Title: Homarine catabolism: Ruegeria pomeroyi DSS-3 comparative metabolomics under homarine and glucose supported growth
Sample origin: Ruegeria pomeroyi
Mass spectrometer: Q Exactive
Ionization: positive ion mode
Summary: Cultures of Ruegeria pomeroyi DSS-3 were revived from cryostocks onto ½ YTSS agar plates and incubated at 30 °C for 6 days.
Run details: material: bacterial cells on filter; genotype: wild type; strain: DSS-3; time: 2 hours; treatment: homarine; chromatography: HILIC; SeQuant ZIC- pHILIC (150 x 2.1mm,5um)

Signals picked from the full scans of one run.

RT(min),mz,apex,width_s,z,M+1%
14.07,487.9203,1.9e4,10,-,-
14.07,184.0752,1.9e4,63,-,-
14.08,470.8815,4.9e4,11,-,-
14.08,176.9616,3.6e4,16,-,-
14.08,220.1333,3.5e4,256,-,-
14.08,674.0736,3.3e4,13,-,-
14.08,700.8687,2.8e4,9,-,-
14.08,108.0578,2.0e4,16,-,-
14.10,277.1031,1.5e5,11,1,11
14.10,87.0923,1.4e5,7,-,-
14.10,669.0794,6.9e4,12,1,24
14.10,156.9907,5.2e4,4,-,-
14.10,141.0004,5.0e4,6,-,-
14.10,259.0924,2.5e4,10,-,-
14.10,585.8753,2.4e4,10,-,-
14.10,676.0709,1.9e4,14,-,-
14.12,128.0708,1.8e4,49,-,-
14.13,216.0955,1.6e4,58,-,-
14.15,697.9107,2.5e4,20,-,-
14.17,711.1269,5.5e4,16,1,32
14.17,250.9879,5.4e4,36,-,-
14.17,177.0452,2.7e4,6,-,-
14.17,307.0832,2.4e4,13,-,-
14.17,226.1592,2.0e4,144,-,-
14.17,160.0186,1.9e4,9,-,-
14.17,336.3261,1.8e4,88,-,-
14.18,203.9981,2.6e4,16,-,-
14.18,767.0461,1.8e4,15,-,-
14.18,107.0707,1.8e4,69,-,-
14.18,198.1279,1.7e4,36,-,-
14.20,224.0999,1.8e4,39,-,-
14.22,94.0456,1.8e5,154,-,-
14.22,252.9771,1.6e5,23,-,-
14.22,75.0560,1.6e5,162,-,-
14.22,97.0765,1.3e5,4,-,-
14.22,69.0455,1.3e5,4,-,-
14.22,103.0870,1.1e5,4,-,-
14.22,126.1028,9.8e4,6,-,-
14.22,333.9686,9.4e4,13,-,-
14.22,117.0662,9.2e4,5,-,-
